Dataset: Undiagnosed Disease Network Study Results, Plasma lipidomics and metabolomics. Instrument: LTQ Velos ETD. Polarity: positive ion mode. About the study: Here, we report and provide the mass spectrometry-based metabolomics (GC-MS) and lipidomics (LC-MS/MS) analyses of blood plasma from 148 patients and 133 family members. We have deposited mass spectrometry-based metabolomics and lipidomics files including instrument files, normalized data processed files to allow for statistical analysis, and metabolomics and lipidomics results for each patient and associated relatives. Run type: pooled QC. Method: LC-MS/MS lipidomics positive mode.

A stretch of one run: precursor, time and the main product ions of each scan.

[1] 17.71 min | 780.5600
184.0981=44 595.5999=3 596.5703=16 597.5395=6 719.7834=14 720.6028=100 721.5643=36

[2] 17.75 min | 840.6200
131.8543=6 146.9824=15 184.0739=100 199.0778=7 227.2014=13 270.3367=6 283.2616=12 386.2191=7 414.0256=7 502.3282=18 574.2706=6 639.0294=6 657.4860=53 657.6041=9 781.4837=25

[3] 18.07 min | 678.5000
535.5782=12 536.6987=23 537.4904=100

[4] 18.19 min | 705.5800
184.0656=100 185.0838=25 186.0763=7 686.6450=8 687.6838=10

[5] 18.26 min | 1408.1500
703.7368=88 704.6276=100 705.5858=18 717.6033=3 718.6376=4 886.7383=54 887.6965=77 888.6469=19

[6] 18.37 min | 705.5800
184.0767=100 185.0695=24 186.0843=8 686.6147=8 687.6699=11

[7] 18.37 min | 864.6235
520.6619=5 521.6290=4 522.6706=7 732.7483=21 733.6378=88 804.6976=4 805.7694=6 806.6721=100 846.6949=37

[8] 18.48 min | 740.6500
184.0711=100 185.0508=23 186.0407=8 599.6024=6 710.5986=6 711.2481=4 721.9210=4 722.7732=13

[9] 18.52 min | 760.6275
146.9823=10 184.0740=36 185.0776=8 186.0784=3 577.5648=100 701.5580=49 760.6331=4

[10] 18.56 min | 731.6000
184.0738=100 185.0774=25 186.0783=11

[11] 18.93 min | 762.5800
125.0003=4 184.0739=100 185.0776=41 186.0783=42 187.0818=9

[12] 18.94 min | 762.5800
184.0571=100 185.0303=46 186.0398=58 187.0296=12

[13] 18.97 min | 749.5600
184.0174=13 291.2183=13 354.9258=5 361.2565=23 380.0839=13 381.2849=23 388.3474=32 389.4393=32 390.3775=14 391.2706=18 478.5496=17 502.0161=11 607.7051=10 608.5104=7 621.0853=100 745.0297=5

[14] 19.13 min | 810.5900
184.0112=100 185.0577=16 750.5923=11

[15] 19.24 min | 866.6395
266.1021=3 502.3935=31 504.5096=11 584.3169=11 601.6567=3 781.6943=14 806.6632=48 807.6833=12 808.7448=100

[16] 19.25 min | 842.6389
146.9821=32 184.0739=48 637.5217=19 659.5034=100 783.4951=13

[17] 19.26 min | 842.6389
184.0209=3 659.5847=10 782.5833=3 783.5219=100 784.6424=38

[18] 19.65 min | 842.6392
184.0733=12 782.9232=5 783.6367=56 784.7193=100 789.6483=3

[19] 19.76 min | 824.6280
184.0874=39 185.0806=8 186.1019=5 544.4861=5 641.5532=4 764.6902=14 765.5754=100 766.6450=13 806.8200=4

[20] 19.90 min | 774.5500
184.0234=100 185.0410=19 186.1052=4 385.2396=20 390.2551=65 649.5425=4 650.5618=5 756.5861=11

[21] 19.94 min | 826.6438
184.1257=24 367.1789=3 392.3840=4 462.4293=10 463.4311=5 464.4647=13 520.4097=3 528.3372=5 570.4508=5 603.3918=4 628.7637=5 634.4406=3 641.7698=3 643.5037=10 764.5425=9 765.6204=7 766.7762=28 767.6974=100 768.7473=62 773.9648=5 790.5959=4 791.6544=8 794.6146=5 796.4071=10 797.6106=5 806.7558=12 808.7291=13 809.6965=9

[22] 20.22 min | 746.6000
184.0557=95 185.0571=22 186.0364=6 386.2325=7 481.2195=4 605.5023=17 623.5609=8 703.5010=100

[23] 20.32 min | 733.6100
184.0694=100 185.0720=35 186.0533=12 715.5931=18

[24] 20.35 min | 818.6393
184.0666=16 689.8268=3 758.5956=3 759.5573=19 760.5980=100

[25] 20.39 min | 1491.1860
731.6423=51 760.6652=76 774.6953=9 943.6981=100

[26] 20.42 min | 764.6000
125.0002=3 184.0738=100 185.0775=43 186.0782=46 187.0817=11

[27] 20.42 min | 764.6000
184.0878=100 185.0503=47 186.0779=49 187.0994=10 478.3526=4 504.4276=5 624.0117=4 637.1041=8 735.6707=5

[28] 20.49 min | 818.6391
184.1321=15 759.6410=12 760.6791=100

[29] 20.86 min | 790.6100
125.0001=4 184.0739=100 185.0775=40 186.0782=36 187.0817=7

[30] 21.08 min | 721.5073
184.0396=100 185.0722=13 186.1209=7 280.3123=17 283.1635=9 284.2741=3 575.5103=8 578.7307=5 579.9019=5 580.6828=5 581.5122=4 591.5763=5 596.6226=7 597.6301=32 598.6453=10 661.5241=5 663.5388=25 664.7713=4 694.6398=4 702.9374=3 703.6434=6 704.6997=11 705.6116=8
